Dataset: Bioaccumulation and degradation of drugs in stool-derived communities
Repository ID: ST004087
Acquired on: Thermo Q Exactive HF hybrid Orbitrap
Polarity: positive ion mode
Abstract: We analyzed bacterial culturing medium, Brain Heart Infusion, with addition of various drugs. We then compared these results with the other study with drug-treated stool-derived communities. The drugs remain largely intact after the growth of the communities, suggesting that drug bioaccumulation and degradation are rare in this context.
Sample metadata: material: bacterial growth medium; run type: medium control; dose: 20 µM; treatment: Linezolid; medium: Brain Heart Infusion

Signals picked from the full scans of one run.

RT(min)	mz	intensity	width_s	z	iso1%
1.03	314.090	3.3e5	6	-	-
1.03	433.242	2.4e6	13	-	-
1.03	352.185	1.8e6	9	1	20
1.03	456.318	1.0e6	6	1	26
1.03	265.191	8.9e5	6	-	-
1.03	449.217	5.3e5	10	-	-
1.03	273.017	4.3e5	6	-	-
1.03	390.203	3.8e5	8	-	-
1.04	146.118	2.6e6	4	1	9
1.04	140.071	2.3e6	15	-	-
1.04	449.237	1.9e6	8	1	24
1.04	184.097	1.3e6	4	-	-
1.04	345.166	8.8e5	7	-	-
1.04	289.176	7.8e5	12	-	-
1.04	188.092	7.2e5	5	-	-
1.04	165.102	6.2e5	22	-	-
1.04	368.159	5.2e5	9	-	-
1.04	243.113	5.0e5	9	-	-
1.04	205.097	4.4e5	5	-	-
1.04	472.313	4.4e5	7	-	-
1.04	375.260	3.9e5	8	-	-
1.04	465.212	3.7e5	6	-	-
1.04	252.134	3.5e5	10	-	-
1.04	142.086	3.3e5	14	-	-
1.05	245.150	2.5e6	7	1	13
1.05	139.050	1.4e6	4	-	-
1.05	283.129	5.6e5	6	-	-
1.05	299.160	4.9e5	7	-	-
1.05	128.107	1.1e6	11	-	-
1.05	212.128	7.8e5	8	-	-
1.05	103.131	7.5e5	22	-	-
1.05	217.118	6.2e5	7	-	-
1.05	228.087	5.7e5	7	-	-
1.05	223.108	5.6e5	6	-	-
1.05	465.107	5.5e5	4	-	-
1.05	127.087	3.8e5	11	-	-
1.05	278.122	3.6e5	4	-	-
1.06	197.092	2.7e6	8	1	12
1.06	236.101	1.0e6	5	-	-
1.06	274.176	6.8e5	11	-	-
1.06	154.050	4.8e5	5	-	-
1.06	522.166	4.7e5	3	-	-
1.06	197.038	3.9e5	6	-	-
1.06	277.086	3.8e5	7	-	-
1.06	246.091	4.6e6	7	-	-
1.06	440.215	1.3e6	4	1	25
1.06	429.261	3.3e5	8	-	-
1.06	187.127	3.3e5	7	-	-
1.07	453.198	3.2e6	3	1	23
1.07	249.085	2.1e6	3	-	-
1.07	507.118	1.3e6	3	1	30
1.07	217.134	4.0e5	6	-	-
1.08	322.049	3.8e6	5	1	15
1.08	363.075	8.1e5	5	-	-
1.08	268.073	5.1e5	6	-	-
1.08	473.261	4.8e5	10	-	-
1.08	281.022	4.1e5	5	-	-
1.08	648.328	3.4e5	9	-	-
1.09	163.123	3.2e6	7	1	13
1.09	186.124	2.0e6	7	-	-
1.09	138.091	7.9e5	17	-	-
1.09	229.064	7.0e5	7	-	-
1.09	222.080	5.0e5	8	-	-
1.09	198.124	3.9e6	8	1	10
1.09	229.133	3.5e6	14	-	-
1.09	356.036	7.2e5	5	-	-
1.09	460.181	6.7e5	4	-	-
1.09	258.134	6.1e5	19	-	-
1.09	232.083	5.8e5	10	-	-
1.09	240.134	4.7e5	8	-	-
1.09	196.097	4.4e5	5	-	-
1.09	185.071	3.4e5	9	-	-
1.09	299.176	3.3e5	4	-	-
1.10	261.091	3.1e6	5	1	12
1.10	438.199	2.3e6	4	1	22
1.10	541.105	7.7e5	4	-	-
1.10	158.129	5.7e5	7	-	-
1.11	229.118	4.4e6	6	1	12
1.11	492.118	9.2e5	5	-	-
1.11	526.106	7.6e5	4	-	-
1.11	243.149	5.5e5	6	-	-
1.11	509.134	5.3e5	3	-	-
1.11	269.093	3.5e5	9	-	-
1.11	247.111	2.8e6	11	-	-
1.11	105.066	7.0e5	6	-	-
1.11	84.045	6.5e5	10	-	-
1.12	214.108	6.7e5	8	-	-
1.12	212.093	5.6e5	6	-	-
1.12	134.060	3.3e5	7	-	-
1.13	198.087	4.8e5	7	-	-
1.13	365.091	3.8e5	6	-	-
1.13	209.129	3.3e5	13	-	-
1.13	153.066	2.0e6	4	1	10
1.13	152.071	1.5e6	9	-	-
1.13	176.092	1.2e6	5	-	-
1.13	324.064	1.2e6	6	-	-
1.13	193.059	1.1e6	4	-	-
1.13	181.080	7.8e5	9	-	-
1.13	72.045	4.5e5	7	-	-
1.13	190.098	4.2e5	10	-	-
1.13	279.083	4.0e5	9	-	-
1.14	158.081	4.5e6	4	1	10
1.14	227.122	2.0e6	8	-	-
1.14	248.113	6.4e5	12	-	-
1.14	136.043	5.4e5	6	-	-
1.14	289.155	3.7e5	16	-	-
1.14	292.169	3.6e5	9	-	-
1.14	198.075	3.6e5	9	-	-
1.14	216.122	3.2e5	13	-	-
1.15	116.107	8.1e5	7	-	-
1.15	494.134	4.9e5	9	-	-
1.15	404.154	4.6e5	4	-	-
1.15	171.085	1.8e6	8	-	-
1.15	117.066	4.2e5	6	-	-
1.15	281.108	3.8e5	17	-	-
1.15	98.060	3.7e5	5	-	-
1.15	264.075	3.6e5	8	-	-
1.16	267.078	4.0e6	7	1	10
1.16	248.101	1.9e6	8	-	-
1.16	253.118	9.2e5	15	-	-
1.16	129.066	8.7e5	8	-	-
1.16	477.118	7.6e5	4	1	21
1.16	213.100	6.4e5	7	-	-
1.16	303.149	5.8e5	5	-	-
1.16	173.107	3.9e5	6	-	-
1.17	166.098	3.1e6	17	-	-
1.17	100.076	2.1e6	57	-	-
1.17	312.028	1.2e6	5	1	21
1.17	283.052	1.2e6	7	-	-
1.17	271.177	9.7e5	5	-	-
1.17	423.199	7.6e5	5	1	29
1.17	251.176	7.2e5	11	-	-
1.17	61.273	6.8e5	8	-	-
1.17	445.181	6.4e5	3	-	-
1.17	61.274	4.4e5	8	-	-
1.17	230.139	3.8e5	7	-	-
1.17	250.059	3.6e5	8	-	-
1.17	292.149	3.4e5	7	-	-
1.17	234.085	3.7e6	7	1	11
1.17	307.049	1.2e6	5	1	18
1.17	213.087	7.9e5	5	-	-
1.17	509.213	5.2e5	5	-	-
1.17	227.085	3.5e5	9	-	-
1.17	456.191	3.3e5	4	-	-
1.17	95.061	3.3e5	11	-	-
1.18	215.118	2.0e6	8	-	-
1.18	100.040	1.7e6	6	-	-
1.18	487.231	4.3e5	5	-	-
1.18	156.138	4.2e5	21	-	-
1.18	542.205	3.5e5	4	-	-
1.19	60.045	3.0e6	47	-	-
1.19	199.189	1.3e6	100	-	-
1.19	233.113	9.6e5	13	-	-
1.19	182.093	4.2e5	7	-	-
1.20	282.120	4.4e6	9	1	12
1.20	293.113	2.5e6	7	1	23
1.20	260.106	1.7e6	9	-	-
1.20	156.113	1.0e6	9	-	-
1.20	250.116	9.6e5	9	-	-
1.20	291.157	8.1e5	7	-	-
1.20	328.916	3.6e5	15	-	-
1.21	298.116	4.2e6	10	-	-
1.21	207.149	3.7e5	8	-	-
1.22	111.092	4.5e6	8	-	-
1.22	263.124	1.4e6	9	-	-
1.22	214.134	7.1e5	10	-	-
1.22	206.056	7.1e5	5	-	-
1.23	150.058	5.8e5	23	-	-
1.24	321.192	1.7e6	7	1	17
1.24	139.123	1.4e6	9	-	-
1.24	222.087	7.2e5	8	-	-
1.24	231.080	6.6e5	7	-	-
1.24	223.108	4.9e5	6	-	-
1.24	314.171	3.4e5	8	-	-
1.24	359.229	3.4e5	15	-	-
1.25	120.081	2.8e6	11	-	-
1.25	211.108	2.1e6	11	-	-
1.25	231.134	1.8e6	7	-	-
1.25	158.118	1.1e6	43	-	-
1.25	314.090	9.8e5	9	1	22
1.25	311.074	9.7e5	9	-	-
1.25	343.206	9.1e5	13	-	-
1.25	239.139	8.7e5	10	-	-
1.25	207.124	7.3e5	41	-	-
1.25	299.120	7.0e5	10	-	-
1.25	177.139	6.7e5	8	-	-
1.25	295.111	5.9e5	10	-	-
1.25	376.059	5.4e5	9	-	-
1.25	573.244	5.3e5	6	1	31
1.25	278.187	5.2e5	9	-	-
1.25	69.033	4.8e5	8	-	-
1.25	323.112	4.7e5	11	-	-
1.25	338.342	4.5e5	48	-	-
1.25	281.186	4.5e5	10	-	-
1.25	167.090	4.3e5	14	-	-
1.25	333.202	4.1e5	4	-	-
1.25	210.124	4.0e5	10	-	-
1.25	284.103	4.0e5	8	-	-
1.25	69.034	3.9e5	8	-	-
1.25	235.108	3.8e5	9	-	-
1.25	273.192	3.5e5	9	-	-
1.25	112.095	3.4e5	8	-	-
1.25	334.150	3.2e5	4	-	-
1.26	127.039	1.4e6	8	-	-
1.27	169.058	2.0e6	5	-	-
1.27	468.178	3.8e5	9	-	-
1.28	446.196	1.3e6	13	1	32
1.28	239.176	6.4e5	12	-	-
1.28	146.081	4.5e5	9	-	-
1.28	140.053	4.4e5	5	-	-
1.28	156.066	3.3e5	10	-	-
1.28	160.097	3.2e5	9	-	-
1.28	195.113	1.1e6	7	-	-
1.28	242.022	4.6e5	4	-	-
1.29	224.092	7.0e5	8	-	-
1.29	159.077	3.5e5	13	-	-
1.30	344.054	3.9e5	5	-	-
1.31	168.048	4.3e5	7	-	-
1.32	241.155	2.1e6	8	1	14
1.32	218.904	3.8e5	7	-	-
1.33	124.095	1.8e6	4	-	-
1.33	316.187	1.5e6	20	1	13
1.33	144.066	6.1e5	7	-	-
1.33	159.092	5.6e5	8	-	-
1.33	364.185	5.6e5	23	-	-
1.33	227.011	4.4e5	7	-	-
1.33	263.105	3.8e5	13	1	30
1.34	181.134	1.7e6	16	-	-
1.34	223.144	1.6e6	12	-	-
1.34	184.097	6.4e5	11	-	-
1.34	102.055	4.4e5	18	-	-
1.35	230.102	1.6e6	46	-	-
1.35	253.113	4.3e5	6	-	-
1.35	286.176	4.1e5	15	-	-
1.35	288.196	3.3e5	7	-	-
1.35	109.076	2.9e6	14	-	-
1.35	201.124	1.7e6	10	-	-
1.35	228.085	4.4e5	10	-	-
1.36	136.062	8.9e5	9	-	-
1.36	251.103	8.6e5	9	-	-
1.36	338.169	4.9e5	11	-	-
1.36	253.191	4.3e5	15	-	-
1.36	279.134	3.9e5	7	-	-
1.37	252.109	4.3e6	7	-	-
1.37	397.245	7.6e5	8	-	-
1.37	115.087	7.4e5	7	-	-
1.37	257.113	6.2e5	7	-	-
1.37	143.082	4.6e5	8	-	-
1.37	161.092	2.7e6	6	1	6
1.37	201.102	1.9e6	9	-	-
1.37	125.108	9.2e5	7	-	-
1.37	249.085	8.8e5	5	-	-
1.37	169.134	8.2e5	9	-	-
1.37	180.088	5.9e5	7	-	-
1.37	119.090	5.0e5	13	-	-
1.37	537.536	4.6e5	22	-	-
1.37	218.154	4.0e5	60	-	-
1.38	197.092	1.3e6	7	-	-
1.38	84.045	4.4e5	12	-	-
1.39	190.108	1.7e6	8	1	9
1.39	322.049	1.6e6	6	1	13
1.39	172.097	6.7e5	17	-	-
1.39	507.118	5.8e5	4	1	23
1.39	363.075	3.5e5	6	-	-
1.39	428.259	1.4e6	8	1	16
1.39	127.061	4.6e5	2	-	-
1.40	492.118	8.3e5	5	1	29
1.40	136.095	8.1e5	7	-	-
1.40	355.150	3.2e5	7	-	-
1.41	316.129	1.6e6	6	1	22
1.41	453.271	4.1e5	9	-	-
1.41	273.160	3.9e5	17	-	-
1.42	142.098	7.9e5	7	-	-
1.42	445.181	5.0e5	5	-	-
1.43	194.154	2.0e6	70	-	-
1.43	435.222	1.7e6	9	1	21
1.43	246.113	1.3e6	8	1	16
1.43	225.160	1.2e6	12	-	-
1.43	193.134	1.0e6	11	-	-
1.43	250.059	7.8e5	7	-	-
1.43	125.090	7.5e5	30	-	-
1.43	127.062	7.0e5	2	-	-
1.43	235.088	6.0e5	7	-	-
1.43	430.267	5.9e5	10	-	-
1.43	384.347	5.7e5	48	-	-
1.43	230.140	5.3e5	31	-	-
1.43	390.202	4.9e5	9	1	26
1.43	263.150	4.8e5	19	-	-
1.43	254.103	4.2e5	5	-	-
1.43	468.282	3.3e5	14	-	-
1.44	125.071	4.5e6	12	1	7
1.44	128.082	2.8e6	7	-	-
1.44	413.240	2.2e6	10	1	27
1.44	150.091	7.5e5	15	-	-
1.44	213.100	6.6e5	8	1	26
1.44	215.103	1.5e6	15	1	13
1.44	200.092	1.4e6	14	-	-
1.44	222.087	5.3e5	9	-	-
1.44	128.046	4.1e5	7	-	-
1.45	451.196	3.5e5	10	-	-
1.46	312.028	1.2e6	7	1	13
1.46	84.081	1.6e6	50	-	-
1.46	299.033	4.7e5	7	-	-
1.46	417.141	3.9e5	4	-	-
1.46	244.118	3.7e5	18	-	-
1.47	572.308	6.6e5	13	1	34
1.47	214.108	5.5e5	10	-	-
1.48	218.102	3.9e6	5	1	13
1.48	206.046	1.8e6	8	-	-
1.48	248.102	1.1e6	11	-	-
1.48	110.035	8.6e5	7	-	-
1.48	395.160	6.0e5	4	-	-
1.48	240.084	5.6e5	5	-	-
1.48	307.150	6.1e5	8	-	-
1.49	222.020	8.8e5	9	-	-
1.49	218.085	7.9e5	10	-	-
1.50	312.134	2.0e6	12	-	-
1.50	178.098	1.5e6	9	1	11
1.50	186.076	6.7e5	12	-	-
1.51	60.045	2.9e6	4	-	-
1.51	127.039	1.1e6	9	-	-
1.51	181.061	1.1e6	7	-	-
1.51	198.087	6.7e5	7	-	-
1.51	202.180	4.1e5	20	-	-
1.52	105.070	2.4e6	2	-	-
1.52	84.081	1.9e6	4	-	-
1.53	287.164	5.4e5	5	-	-
1.55	104.107	4.0e6	7	1	5
1.55	154.086	2.9e6	9	-	-
1.55	267.145	2.9e6	9	1	12
1.55	118.123	1.6e6	8	-	-
1.55	229.122	1.1e6	6	-	-
1.55	142.123	1.1e6	11	-	-
1.55	154.050	3.7e5	6	-	-
1.55	130.086	3.8e6	10	1	6
1.55	191.049	2.9e6	6	1	8
1.55	290.153	1.9e6	7	1	15
1.55	181.097	1.5e6	9	1	11
1.55	230.048	1.2e6	7	1	12
1.55	267.078	1.0e6	11	-	-
1.55	332.200	9.0e5	4	1	24
1.55	426.191	7.0e5	6	1	21
1.55	305.153	5.9e5	3	-	-
1.55	235.108	4.3e5	5	-	-
1.55	273.124	4.0e5	9	-	-
1.55	61.273	3.7e5	8	-	-
1.55	256.118	3.4e5	11	-	-
1.56	269.161	3.5e5	6	-	-
1.57	94.065	3.4e6	2	1	9
1.57	145.076	1.6e6	5	-	-
1.57	366.185	8.6e5	3	1	25
1.57	204.087	5.6e5	9	-	-
1.57	134.097	4.7e5	10	-	-
1.57	71.086	4.2e5	8	-	-
1.57	151.123	3.4e5	11	-	-
1.57	154.098	1.8e6	6	1	9
1.57	237.160	1.7e6	8	-	-
1.57	98.097	1.4e6	7	-	-
1.57	130.123	8.5e5	7	-	-
1.57	185.092	5.9e5	8	-	-
1.57	224.996	4.3e5	8	-	-
1.57	323.124	3.9e5	5	-	-
1.57	558.292	3.4e5	10	-	-
1.57	433.175	3.3e5	6	-	-
1.58	121.076	2.1e6	5	1	8
1.58	81.017	1.4e6	15	-	-
1.58	101.108	1.0e6	6	-	-
1.58	144.102	9.2e5	10	-	-
1.58	225.123	8.6e5	11	-	-
1.58	215.996	4.3e5	4	-	-
1.58	174.076	3.5e5	6	-	-
1.58	192.150	3.5e5	6	-	-
1.59	319.118	4.0e6	3	1	11
1.59	380.150	1.4e6	4	1	23
1.59	624.343	3.4e5	7	-	-
1.59	94.066	4.3e6	3	1	7
1.59	138.091	7.2e5	11	-	-
1.60	361.173	4.9e5	4	-	-
1.60	202.144	3.5e5	15	-	-
1.60	310.176	3.3e5	9	-	-
1.61	148.097	3.2e6	9	-	-
1.61	141.102	2.3e6	7	1	11
1.61	195.149	1.6e6	8	1	13
1.61	417.096	8.3e5	4	-	-
1.61	228.134	5.7e5	8	-	-
1.61	345.213	5.1e5	6	-	-
1.61	135.618	3.5e5	4	-	-
1.61	463.242	2.5e6	4	1	19
1.61	211.108	2.0e6	4	-	-
1.61	570.314	1.4e6	4	1	34
1.61	338.080	1.2e6	8	-	-
1.61	374.175	9.1e5	4	1	19
1.61	259.144	8.7e5	13	-	-
1.61	623.341	8.7e5	7	-	-
1.61	257.128	8.2e5	8	-	-
1.61	373.245	7.6e5	5	-	-
1.61	376.187	7.1e5	5	-	-
1.61	288.192	6.6e5	6	-	-
1.61	539.180	5.6e5	6	-	-
1.61	236.165	4.9e5	5	-	-
